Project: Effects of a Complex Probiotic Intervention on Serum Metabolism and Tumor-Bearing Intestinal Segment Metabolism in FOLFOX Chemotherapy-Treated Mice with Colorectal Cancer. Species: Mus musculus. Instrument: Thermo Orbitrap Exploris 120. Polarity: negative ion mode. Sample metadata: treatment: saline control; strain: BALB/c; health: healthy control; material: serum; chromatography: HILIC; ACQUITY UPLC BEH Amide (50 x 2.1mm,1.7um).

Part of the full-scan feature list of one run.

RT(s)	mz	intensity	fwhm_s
225	278.219	2.2e4	5
225	116.035	2.2e4	6
225	112.988	2.2e4	6
225	143.107	2.1e4	6
225	414.293	2.1e4	5
225	156.005	2.0e4	10
225	329.247	1.9e4	6
225	146.024	1.9e4	6
225	97.029	1.9e4	4
225	144.028	1.8e4	3
226	302.100	8.5e5	3
226	210.053	7.7e5	3
226	272.085	7.4e5	3
226	193.035	5.2e5	3
226	131.034	4.3e5	3
226	228.063	3.8e5	3
226	282.251	3.4e5	8
226	99.008	3.3e5	3
226	103.003	2.9e5	4
226	187.108	2.5e5	3
226	227.064	2.5e5	8
226	122.047	1.9e5	3
226	374.121	1.8e5	3
226	299.096	1.6e5	3
226	284.089	9.9e4	3
226	102.027	8.5e4	3
226	120.038	8.1e4	3
226	129.019	7.4e4	5
226	249.015	7.3e4	4
226	231.059	7.1e4	3
226	200.055	6.9e4	4
226	224.068	6.8e4	3
226	206.021	6.2e4	3
226	478.106	5.0e4	2
226	258.070	5.0e4	3
226	304.079	4.7e4	3
226	181.014	4.6e4	3
226	388.148	4.6e4	3
226	113.035	4.4e4	3
226	246.012	2.9e4	5
226	174.992	2.9e4	23
226	162.982	2.8e4	5
226	223.027	2.7e4	5
226	203.988	2.1e4	4
226	322.112	2.0e4	3
226	158.043	2.0e4	6
226	231.036	2.0e4	5
226	204.077	1.9e4	6
226	207.050	1.9e4	6
226	292.015	1.9e4	6
227	189.012	5.1e5	6
227	188.056	3.5e5	3
227	201.996	2.3e5	4
227	216.023	1.9e5	9
227	278.012	4.6e4	4
227	186.038	3.5e4	10
227	138.980	3.3e4	3
227	239.039	2.9e4	7
227	220.007	2.8e4	14
227	121.032	5.4e5	4
227	425.122	4.7e4	27
227	473.073	4.1e4	5
227	574.993	3.6e4	19
227	254.014	3.3e4	31
227	221.004	2.6e4	4
227	146.957	2.2e4	5
227	369.081	1.8e4	3
228	142.050	6.7e4	5
228	427.018	4.5e4	19
228	495.055	3.7e4	6
228	147.963	3.4e4	20
228	341.109	2.5e4	5
228	532.982	2.3e4	19
228	579.038	2.2e4	6
228	661.041	2.1e4	6
228	577.058	1.9e4	5
228	371.042	1.8e4	5
228	614.985	1.8e4	5
228	320.047	1.8e4	19
229	214.048	5.3e5	3
229	469.029	2.9e4	19
229	555.077	2.1e4	5
229	509.020	2.0e4	19
230	174.040	4.2e5	3
230	590.966	2.4e4	7
230	404.104	1.4e5	5
230	401.129	4.6e4	3
230	548.956	1.7e4	6
231	256.091	4.2e4	11
231	342.139	2.0e4	6
231	278.073	1.8e4	10
231	196.070	1.7e4	9
232	174.088	2.2e5	9
232	131.082	7.5e4	10
233	146.046	3.7e5	4
233	259.065	8.8e4	9
233	237.037	6.6e4	4
233	231.023	5.4e4	3
233	256.044	4.9e4	6
233	237.083	3.5e4	7
233	250.030	3.4e4	5
233	338.047	2.7e4	5
233	365.058	2.3e4	3
233	420.050	1.9e4	6
234	307.114	3.4e4	5
234	332.033	2.3e4	5
234	168.027	2.0e4	6
237	300.085	3.6e5	3
237	226.048	2.9e5	3
237	148.970	5.7e4	20
237	426.960	3.6e4	20
237	330.031	3.2e4	25
237	167.931	3.0e4	20
237	173.957	2.2e4	19
237	486.071	1.8e4	3
237	321.062	1.8e4	5
239	217.082	1.8e4	6
239	508.963	3.0e4	20
239	348.042	1.8e4	20
240	239.114	4.2e5	4
240	324.092	1.1e5	4
240	321.117	5.9e4	4
241	386.032	2.1e4	3
241	343.099	2.1e4	3
243	344.957	3.6e4	20
243	381.008	2.7e4	14
243	360.989	2.4e4	17
243	442.992	2.3e4	20
244	133.014	4.2e5	5
244	225.099	1.7e5	4
244	262.954	3.0e4	20
244	310.076	2.7e4	3
244	463.011	2.5e4	19
244	466.953	2.1e4	20
244	162.939	3.8e4	20
247	133.014	8.9e5	3
247	88.988	5.3e5	3
247	101.024	4.8e5	3
247	157.123	3.6e4	5
247	149.944	3.3e4	6
247	203.067	2.2e4	6
248	141.016	1.7e6	9
248	195.926	1.5e6	2
248	336.857	1.2e6	4
248	176.916	1.1e6	2
248	254.893	1.0e6	2
248	259.838	7.4e5	3
248	98.964	6.5e5	2
248	97.959	6.3e5	2
248	314.876	4.0e5	2
248	352.831	3.0e5	4
248	118.941	3.0e5	4
248	292.894	2.8e5	3
248	179.882	2.8e5	3
248	232.882	2.7e5	4
248	103.040	2.6e5	5
248	79.957	2.2e5	2
248	218.904	2.0e5	3
248	198.918	1.7e5	2
248	238.879	1.6e5	2
248	116.071	1.6e5	5
248	330.839	1.6e5	2
248	338.852	1.6e5	4
248	112.051	1.3e5	8
248	130.087	1.3e5	9
248	88.040	1.2e5	5
248	156.926	1.1e5	3
248	123.902	9.2e4	5
248	131.034	9.0e4	9
248	112.985	8.0e4	5
248	241.216	7.9e4	19
248	143.034	7.8e4	9
248	295.227	7.4e4	12
248	90.009	6.2e4	5
248	178.963	6.0e4	5
248	171.102	5.9e4	5
248	87.008	5.7e4	6
248	125.899	5.6e4	5
248	75.008	5.5e4	5
248	257.239	5.0e4	10
248	119.035	4.7e4	6
248	267.232	4.6e4	13
248	147.946	4.5e4	11
248	220.178	3.9e4	5
248	122.024	3.8e4	6
248	199.133	3.3e4	6
248	157.086	2.8e4	9
248	311.295	2.8e4	8
248	116.035	2.1e4	8
248	325.183	2.0e4	11
248	111.000	1.9e4	7
248	203.988	1.8e4	6
248	89.024	1.4e6	5
248	314.859	2.5e5	5
248	73.029	2.5e5	5
248	312.880	1.1e5	3
248	94.980	1.0e5	6
248	114.056	8.2e4	5
248	113.024	8.0e4	6
248	251.866	8.0e4	3
248	171.910	7.4e4	8
248	71.014	6.7e4	5
248	102.056	5.8e4	9
248	196.910	5.8e4	5
248	128.035	5.6e4	9
248	269.211	5.2e4	12
248	256.960	4.7e4	5
248	125.024	3.9e4	9
248	234.879	3.7e4	3
248	135.045	3.0e4	4
248	133.106	2.8e4	6
248	418.324	2.8e4	6
248	162.982	2.7e4	6
248	250.144	2.1e4	6
248	301.216	2.1e4	5
248	134.047	2.1e4	5
248	143.107	2.0e4	7
249	196.885	4.1e5	3
249	158.993	2.8e5	6
249	358.839	1.3e5	5
249	374.813	1.0e5	4
249	478.789	9.3e4	5
249	494.763	8.0e4	5
249	380.821	6.4e4	5
249	288.986	5.8e4	3
249	372.070	5.4e4	2
249	111.020	5.1e4	9
249	254.220	4.4e4	11
249	598.736	4.4e4	4
249	283.256	4.4e4	17
249	402.803	4.2e4	6
249	218.944	3.9e4	4
249	286.970	3.4e4	4
249	307.263	2.8e4	8
249	110.024	2.2e4	6
249	282.241	2.1e4	6
249	117.055	2.0e4	4
249	145.050	1.8e4	9
249	213.185	1.7e4	7
249	433.235	1.7e4	8
250	348.915	6.4e5	3
250	330.891	5.7e5	3
250	269.942	5.4e5	4
250	101.024	5.4e5	4
250	254.910	4.9e5	2
250	270.925	4.5e5	2
250	253.913	4.3e5	3
250	312.855	3.5e5	3
250	310.854	2.7e5	5
250	271.938	2.6e5	2
250	309.855	2.4e5	5
250	312.985	2.3e5	4
250	348.901	2.3e5	2
250	177.003	2.0e5	5
250	274.103	2.0e5	5
250	260.872	2.0e5	5
250	135.029	1.8e5	3
250	306.856	1.8e5	5
250	390.832	1.8e5	2
250	240.870	1.8e5	5
250	347.919	1.7e5	2
250	311.855	1.5e5	2
250	272.935	1.4e5	3
250	238.869	1.4e5	3
250	237.870	1.3e5	5
250	207.014	1.3e5	5
250	308.854	1.2e5	5
250	387.832	1.2e5	2
250	392.922	1.2e5	5
250	276.846	1.1e5	3
250	220.939	1.1e5	5
250	200.944	1.1e5	6
250	294.992	1.0e5	5
250	238.891	1.0e5	5
250	234.871	9.6e4	2
250	426.893	8.7e4	2
250	236.869	8.4e4	2
250	314.946	7.5e4	2
250	311.989	7.4e4	3
250	283.067	7.1e4	3
250	342.875	7.1e4	3
250	392.835	6.5e4	5
250	116.982	6.1e4	5
250	239.870	5.8e4	3
250	242.872	5.8e4	5
250	391.926	5.7e4	5
250	112.937	5.5e4	4
250	390.962	5.0e4	3
250	181.937	4.7e4	6
250	418.777	3.8e4	3
250	395.062	3.6e4	2
250	351.073	3.6e4	3
250	105.989	3.2e4	19
250	396.796	3.2e4	6
250	200.950	2.1e4	4
250	185.118	2.1e4	14
251	88.988	1.7e6	5
251	287.952	1.3e6	3
251	366.926	1.1e6	3
251	210.972	7.2e5	38
251	289.948	6.2e5	3
251	272.882	6.1e5	3
251	330.995	6.1e5	3
251	191.019	4.6e5	4
251	282.975	3.5e5	4
251	290.945	3.5e5	3
251	314.964	3.0e5	3
251	198.953	3.0e5	3
251	365.929	2.6e5	3
251	209.975	2.0e5	37
251	115.003	1.7e5	11
251	444.903	1.5e5	3
251	329.999	1.5e5	3
251	372.969	1.4e5	3
251	236.987	1.3e5	4
251	408.973	1.3e5	3
251	273.882	1.3e5	3
251	235.008	1.1e5	38
251	145.014	1.0e5	17
251	132.030	9.5e4	6
251	282.947	9.0e4	10
251	116.928	8.7e4	9
251	197.957	7.6e4	3
251	216.964	6.9e4	3
251	208.937	5.6e4	3
251	82.954	5.4e4	3
251	283.974	4.3e4	4
251	166.014	4.0e4	7
251	364.950	3.7e4	9
251	332.991	3.6e4	2
251	235.991	3.2e4	3
251	138.987	3.1e4	45
251	212.969	2.7e4	14
251	303.130	2.7e4	4
251	216.918	2.5e4	10
251	378.962	2.5e4	2
251	328.886	2.3e4	2
251	284.971	2.3e4	2
251	233.077	2.1e4	5
251	322.940	1.7e4	10
251	262.953	2.7e5	4
251	111.008	1.4e5	2
251	200.965	9.3e4	11
251	340.930	7.8e4	4
251	110.970	5.5e4	12
251	101.980	4.6e4	3
251	243.894	4.4e4	4
252	85.029	3.1e5	2
252	298.921	4.3e4	9
253	111.008	4.8e5	4
253	187.024	2.7e4	7
253	268.874	1.8e4	11
253	446.953	1.7e4	6
254	173.965	1.3e5	19
254	171.006	1.1e5	10
254	101.981	5.7e4	17
254	252.900	2.5e4	9
255	96.960	2.4e5	6
255	303.082	1.6e5	3
255	285.072	1.1e5	3
255	203.055	2.2e4	7
256	132.995	6.3e4	38
256	189.040	3.1e4	4
256	345.015	2.5e4	29
256	138.980	1.9e4	11
256	131.998	1.7e4	35
257	181.009	2.9e4	30
257	192.972	2.4e4	31
257	230.039	2.3e4	19
258	595.770	4.0e4	4
258	426.960	2.2e4	30
258	328.983	1.9e4	33
259	189.012	2.0e4	17
260	175.024	5.6e5	3
260	157.014	7.0e4	3
263	274.975	3.8e4	31
264	133.014	1.0e6	7
264	141.016	8.3e5	6
264	88.988	5.5e5	6
264	101.024	3.4e5	7
264	616.192	5.1e4	2
264	794.823	8.1e4	3
266	344.957	2.9e4	37
267	158.993	1.5e5	5
268	660.290	6.5e4	4
268	710.814	6.4e4	6
268	148.970	2.3e4	25
269	174.988	1.4e5	17
272	141.016	8.4e5	6
272	88.988	5.3e5	6
272	101.024	3.9e5	5
272	781.317	2.6e5	3
272	239.039	9.0e4	37
272	217.991	2.2e4	26
272	263.012	2.0e4	36
273	170.991	2.2e4	41
273	350.961	1.7e4	27
273	804.331	4.7e4	3
273	381.008	2.6e4	39
274	818.851	1.1e6	5
